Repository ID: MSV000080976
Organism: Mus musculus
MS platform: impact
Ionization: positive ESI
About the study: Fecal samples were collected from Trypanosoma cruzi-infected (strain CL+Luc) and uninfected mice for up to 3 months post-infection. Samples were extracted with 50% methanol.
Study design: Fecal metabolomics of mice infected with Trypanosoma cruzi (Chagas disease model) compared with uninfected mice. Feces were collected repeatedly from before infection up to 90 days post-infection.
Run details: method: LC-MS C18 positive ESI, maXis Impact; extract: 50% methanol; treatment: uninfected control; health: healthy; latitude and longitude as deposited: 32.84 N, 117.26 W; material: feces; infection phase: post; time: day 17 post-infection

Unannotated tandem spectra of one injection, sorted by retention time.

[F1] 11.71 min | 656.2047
652.935	999
653.188	695
652.689	490
653.695	476
654.437	461
226.952	443
653.446	381
497.327	355
483.319	326
654.679	318
533.346	315
635.418	296
359.226	278

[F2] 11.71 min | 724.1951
721.162	999
720.825	852
721.495	767
706.146	524
706.479	506
467.313	496
438.288	435
496.331	375
721.827	354
409.269	339
563.378	323
706.816	301
380.248	284
525.352	280
721.972	239
722.169	224
722.475	219
438.793	215
409.772	211
447.289	210
554.373	209
679.459	204
496.837	200
722.234	199
467.813	196
505.339	178
621.422	170

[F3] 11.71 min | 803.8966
754.856	999
755.181	845
740.173	809
740.516	785
526.343	627
726.170	623
725.835	421
505.338	409
801.201	409
87.049	397
117.096	384
706.479	384
740.826	364
755.852	364
467.303	352
99.086	348
230.994	312
801.866	312
741.189	308

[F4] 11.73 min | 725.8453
706.482	999
706.156	889
438.288	865
409.265	824
496.330	763
447.296	701
706.822	638
679.460	601
389.251	599
467.309	592
563.371	587
467.813	578
525.353	564
409.771	538
505.333	538
554.370	497
583.394	470
380.249	434
621.415	375
554.875	356

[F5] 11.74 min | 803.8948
803.883	999
740.501	27
726.178	21
725.502	19
740.852	17
725.830	17
726.498	13
226.954	12
438.793	12
468.799	12
468.306	11
740.173	11
410.267	10
489.317	10

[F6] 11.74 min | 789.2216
740.509	999
740.847	785
740.170	641
725.830	441
725.503	258
726.173	256
741.510	250
496.324	225
769.864	225
741.187	214
438.290	210
475.305	198
562.366	191
243.948	189
781.523	187
787.525	175
754.492	169
216.924	162
620.412	146

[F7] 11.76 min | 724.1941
438.289	999
679.459	728
467.313	646
447.293	609
409.270	582
721.165	570
505.333	554
438.792	522
496.335	522
380.247	508
554.369	495
720.831	490
563.375	478
467.813	461
621.418	441
721.489	437
186.127	436
389.251	433
722.481	371
351.228	366
525.346	362
706.159	353
496.832	339
409.770	329

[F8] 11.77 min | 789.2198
740.505	999
725.831	926
726.173	862
725.500	836
740.172	762
740.838	709
741.171	456
438.286	443
787.536	317
787.277	304
475.312	295
540.367	292
226.951	288
175.138	261
417.276	248
467.311	248
737.502	248
388.247	239
741.512	227
380.244	214
518.341	207
446.293	200
562.375	200
754.513	195
504.326	192
726.512	190

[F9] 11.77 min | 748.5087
725.498	999
725.833	962
726.166	749
726.500	400
726.834	141
727.168	59

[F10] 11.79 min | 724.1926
438.288	999
496.329	878
467.310	862
679.462	723
409.270	716
447.291	682
525.352	622
554.374	594
389.249	581
496.831	575
621.416	502
438.792	498
467.814	480
721.158	477
117.094	467
505.336	466
525.850	466
583.395	414
380.746	389
563.381	388
380.251	381
157.107	379
721.490	376
175.136	355
554.873	340

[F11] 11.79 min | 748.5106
725.835	999
725.499	850
726.168	714
726.502	351
726.833	137
727.169	44

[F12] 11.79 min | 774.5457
725.834	999
725.495	740
726.165	471
755.183	440
726.512	276
755.516	248
754.844	206
726.841	151
226.953	138
540.358	135
453.291	130
771.528	127
771.858	112
772.518	112
715.002	104
583.399	101
482.315	100
755.857	100
86.102	99
771.184	92
157.106	88
706.159	88
313.200	86
216.926	85
738.511	82

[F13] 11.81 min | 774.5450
725.831	999
726.167	782
725.498	759
726.504	312
726.832	167
754.852	142
755.191	141
679.467	118
172.111	115
525.354	106
175.138	99
755.519	99
467.317	92
755.870	87
772.277	86
771.539	85
772.879	80
409.273	77
438.285	77
117.093	76
771.866	75
772.542	75
389.245	73
540.361	68

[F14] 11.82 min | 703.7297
703.720	999
700.469	285
700.214	158
226.955	129
700.721	97
689.206	74
701.474	64
667.200	57
688.968	44
666.945	44
700.969	44
701.216	44
701.719	43
409.278	40
489.328	39
700.138	39

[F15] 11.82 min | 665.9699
226.953	999
663.435	750
664.424	648
663.405	450
375.244	377
525.357	359
467.309	340
645.942	329
158.972	311
440.267	311
662.429	300
561.873	278

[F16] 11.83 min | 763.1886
740.510	999
740.173	983
740.842	795
759.854	688
759.518	433
741.176	405
760.184	356
760.516	138
132.104	127
760.852	125
725.835	117
725.490	93
741.509	93
726.159	91
158.968	65
718.003	65
747.752	65
761.513	65
409.268	60
482.309	60
740.771	56
759.436	55
741.845	54
706.138	48
739.925	44
380.246	44
226.954	42
761.189	42

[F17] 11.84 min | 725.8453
409.269	999
438.290	899
467.312	863
496.330	784
525.350	770
389.253	740
447.292	701
679.457	643
621.418	537
496.834	521
380.247	505
467.812	489
409.770	464
563.376	447
117.095	430
554.369	423
313.201	411

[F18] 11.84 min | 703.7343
700.467	999
700.217	960
226.952	697
700.716	692
701.481	599
700.963	594
688.950	521
667.442	448
610.421	419
679.443	404
702.137	390

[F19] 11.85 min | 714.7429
467.310	999
496.333	873
409.269	852
438.292	790
525.350	702
447.293	665
389.253	645
554.376	531
380.248	523
496.837	475
438.791	400
505.332	397
117.094	369
583.392	356
371.244	338
175.136	322
351.225	301
525.850	298
409.768	283
467.812	266
612.419	236
641.428	231
233.179	228
695.474	228
380.748	225
679.472	220
468.312	213
603.415	205

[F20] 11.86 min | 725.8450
409.271	999
438.289	982
467.311	917
679.459	804
380.247	744
389.254	727
447.295	698
621.416	697
525.353	682
496.334	664
409.770	605
554.377	581
505.333	576
496.831	540
467.815	528
563.375	521

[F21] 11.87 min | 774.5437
725.831	999
725.500	842
726.169	579
726.500	454
511.334	191
737.512	162
482.314	158
726.833	154
496.325	145
540.351	145
772.518	144
361.222	142
438.284	127
380.249	126
453.794	119
771.860	119
554.370	117
467.316	115
755.190	115
772.215	111
409.271	107
424.270	98
482.822	94
725.762	93
512.344	87

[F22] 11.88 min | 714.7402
467.313	999
438.288	916
525.354	601
409.270	554
447.294	501
380.249	483
389.251	444
554.376	442
496.329	386
496.836	381
467.813	363
525.856	355
117.095	333
351.229	329
175.136	319
409.772	307
313.201	270
583.398	265
380.751	256
505.341	231
371.243	230
233.175	204
466.303	190
711.510	175
438.790	173
554.869	172
331.212	164
390.263	157

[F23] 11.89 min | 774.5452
725.833	999
725.497	623
726.169	565
726.506	397
773.018	290
511.336	226
482.318	206
438.297	182
226.953	179
511.837	154
737.504	148
598.905	145
467.306	141
496.331	139
540.861	134
337.210	132
679.462	132
99.087	131
525.347	131
453.293	126
431.274	121
366.235	119
117.095	116
424.269	116
361.217	114
496.836	114
482.809	110
371.247	109

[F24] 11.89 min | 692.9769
689.462	999
678.458	540
678.697	353
642.432	260
655.941	233
689.215	226
678.192	223
511.338	221
378.219	209
685.946	206
656.200	201
689.699	201
226.955	196
64.983	189
473.978	187
689.960	187

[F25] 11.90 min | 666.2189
226.953	999
663.443	506
664.438	448
645.669	374
158.966	261
438.290	258
646.200	240
409.266	227
496.828	211

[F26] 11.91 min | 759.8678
759.857	999
740.513	92
740.177	54
740.846	48
741.175	27
175.136	22
380.253	18
226.955	17
117.094	17
496.339	15
438.795	14
438.290	12
549.370	12
714.736	12
563.369	12
679.468	12
409.272	12
86.102	11
605.405	11
447.293	11
714.486	10
525.345	10

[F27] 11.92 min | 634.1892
158.969	999
226.954	515
90.981	344
630.662	291

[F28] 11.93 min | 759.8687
759.858	999
740.504	40
740.177	20
467.307	20
409.273	20
132.105	18
226.956	17
741.172	16
679.461	14
447.293	14
118.090	13
489.321	13
714.980	13
525.351	13
157.125	13
373.239	12
518.339	12
460.310	12
380.746	12
389.255	12
740.850	12
402.266	11
380.244	11
431.273	11
739.503	11
496.333	10
714.729	10
175.141	10

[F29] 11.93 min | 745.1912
725.833	999
725.498	977
745.181	759
726.169	649
726.499	253
726.839	104
741.512	103
725.740	56
741.177	49

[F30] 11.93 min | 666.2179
666.210	999
226.956	212
663.431	159
664.436	114
438.297	84
158.968	66
584.003	55
663.967	48
496.328	46

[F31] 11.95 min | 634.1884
226.952	999
158.970	386
482.309	363
632.427	318
176.070	307
410.258	262
497.820	220

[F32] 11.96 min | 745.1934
725.833	999
725.500	911
726.169	472
726.501	299
726.833	123
741.520	84
743.256	79
438.290	64
725.742	60
728.738	52
743.501	47
728.996	42
727.172	42
496.335	41
743.001	41

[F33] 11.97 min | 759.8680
759.857	999
740.165	10
409.274	10
723.488	10
431.281	10
489.326	10
402.254	9
518.344	9
438.291	9
496.834	8
216.928	8
496.330	8
460.303	8
525.350	8
758.007	8
740.507	7
447.293	7
467.312	7
547.363	6
679.464	6
489.824	6
179.121	6
375.244	6
740.848	6
737.490	6
431.775	5
583.891	5

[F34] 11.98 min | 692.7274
656.187	999
677.950	872
505.329	854
555.374	816
681.463	809
410.263	702
689.214	626
81.037	620
453.293	601
226.950	582
415.931	575
570.384	531
584.406	519
681.702	519

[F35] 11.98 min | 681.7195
679.462	999
678.208	811
678.457	746
677.954	412
388.247	368
679.200	356
678.954	347
666.218	340
468.302	325
216.930	312
541.350	306
667.206	297
446.284	275
678.683	268
226.950	262
475.314	262
453.298	253
666.958	253
313.202	240
417.263	240

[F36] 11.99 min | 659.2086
656.190	999
656.442	693
659.200	572
655.940	540
656.694	405
656.943	201
657.195	113
644.936	99
645.187	64
645.438	44
645.690	44

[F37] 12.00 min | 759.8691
438.289	999
740.513	762
489.323	739
431.281	724
431.788	724
518.338	721
226.956	689
447.295	683
409.273	648
737.492	623
740.247	575
460.308	572
744.837	569
467.308	563
576.883	563
380.248	550
547.360	544
723.484	544
621.416	525
99.086	496
563.372	493
525.346	465

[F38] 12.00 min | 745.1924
745.182	999
725.836	146
725.500	123
726.169	104
726.499	50
726.839	27
743.255	24
743.000	23
438.288	21
496.328	18
525.351	17
409.272	17
742.504	16
351.229	13
467.318	13
743.502	12
389.254	11
742.764	11
447.291	11
117.095	11
438.790	10
737.499	10
157.108	10
467.816	10
679.461	9
380.243	9
725.733	8
741.508	8

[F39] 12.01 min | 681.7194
681.710	999
678.207	46
678.448	29
679.457	24
158.965	15
497.320	14
490.310	14
226.954	13
425.272	13
666.708	12
678.958	12
361.223	12
381.231	12
667.189	12
216.926	11
439.285	11
670.936	11
678.692	11
395.253	10
677.958	10
512.832	10
665.950	10
679.401	10

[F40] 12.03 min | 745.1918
745.181	999
725.833	85
725.499	63
726.165	33
409.269	20
726.501	19
467.309	18
743.005	15
743.254	14
496.334	14
743.505	13
438.290	12
737.504	11
525.346	10
389.256	10
554.874	10
679.458	9
447.296	9
438.791	9
380.250	9
725.733	8
496.833	8
583.397	8
726.835	7
583.901	7
742.759	7
467.813	7
525.860	6

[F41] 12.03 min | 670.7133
667.201	999
667.449	826
667.698	615
656.195	365
666.953	287
656.439	223
667.794	219
668.453	214
668.782	169
667.950	161
577.877	151
388.248	144
511.833	136
540.356	134
554.367	123
667.051	122
482.321	120
584.398	120

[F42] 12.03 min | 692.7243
692.715	999
689.464	34
681.711	21
496.331	21
526.348	21
467.313	20
380.245	19
614.408	18
409.265	17
533.352	16
117.094	15
431.292	14
554.378	14
352.226	13
612.905	13
690.020	13
679.462	13
659.937	12

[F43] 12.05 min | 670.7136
667.448	999
667.205	442
666.960	364
591.387	316
655.937	304
634.171	265
656.446	265
656.195	239
667.791	232
555.352	216
562.367	210
667.148	210
668.123	204
533.357	199
170.032	197
667.696	193
668.450	193
628.410	181
667.943	179
453.294	175
99.085	169
668.206	169
107.971	164
158.968	154
518.346	154
381.238	152
627.418	148

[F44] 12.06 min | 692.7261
681.451	999
216.925	665
175.136	622
583.395	609
496.331	497
612.410	497
525.349	446
689.305	437
438.293	433
439.278	416
554.371	412
416.288	407
641.941	407
417.269	382
487.338	382

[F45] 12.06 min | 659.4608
656.441	999
656.189	674
655.941	530
656.691	419
226.956	195
656.949	193
645.188	150
554.371	109
657.191	94
216.926	90
644.937	85
645.437	82
657.428	80
447.298	72
489.312	66
525.352	64
90.979	62
170.034	61
415.939	61
395.749	60
218.921	57
496.323	55

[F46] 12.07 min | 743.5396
740.243	999
740.500	787
740.750	444
739.996	369
725.838	346
725.497	345
740.180	270
741.000	252
467.310	233
726.170	226
737.504	215
496.329	207
525.354	202
740.846	198
447.294	188
438.288	179
389.249	151
467.813	145
679.462	141
496.833	116
741.255	113
729.491	112
729.240	111
409.269	110
438.790	110
563.380	109
741.171	108
621.420	98

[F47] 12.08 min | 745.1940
438.292	999
409.269	802
467.310	801
725.832	748
725.498	732
525.351	707
737.499	620
496.330	590
679.462	590
447.295	530
389.253	512
554.376	476
621.419	461
117.095	460
380.249	459
743.002	455
467.813	453
743.497	444
743.256	441
438.789	403
726.173	393
525.857	368
729.487	358
726.500	340
583.393	334
738.512	332
505.337	324
186.127	322

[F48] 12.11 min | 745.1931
496.332	999
438.290	932
743.506	833
743.253	797
725.494	692
725.837	635
409.269	585
467.308	578
743.006	562
525.351	519
737.502	498
447.295	491
729.486	491
467.813	466
679.461	466
726.163	456
505.335	453
380.251	440
554.373	436
525.856	432
389.249	422
351.226	392
621.415	359
728.990	347
729.244	344
438.790	324

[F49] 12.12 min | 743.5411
740.498	999
740.243	892
739.993	445
740.745	443
438.291	280
467.310	243
496.331	242
740.996	241
725.500	219
737.502	218
679.464	202
740.842	198
409.271	191
496.834	172
729.240	169
525.351	168
380.249	162
447.293	157
725.833	146
554.372	145
740.164	145
467.810	144
741.251	142
554.877	142
621.421	140
505.334	133
389.254	131
729.485	130

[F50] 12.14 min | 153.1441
153.141	999
96.085	101
125.111	87
151.126	71
124.090	58
109.082	52
111.096	47
110.086	44
136.102	41
135.095	38
83.065	37
137.099	30

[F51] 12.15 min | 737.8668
467.310	999
438.288	890
496.333	767
409.269	765
525.353	569
496.833	537
447.292	497
380.246	449
467.816	366
409.771	363
438.791	337
554.371	334
583.392	311
226.955	300
389.254	266
371.243	259
718.232	251
525.851	240
554.879	228
505.333	216
717.990	214
342.222	208
563.375	202
612.916	197
313.201	190
175.138	185
157.107	184
99.085	174
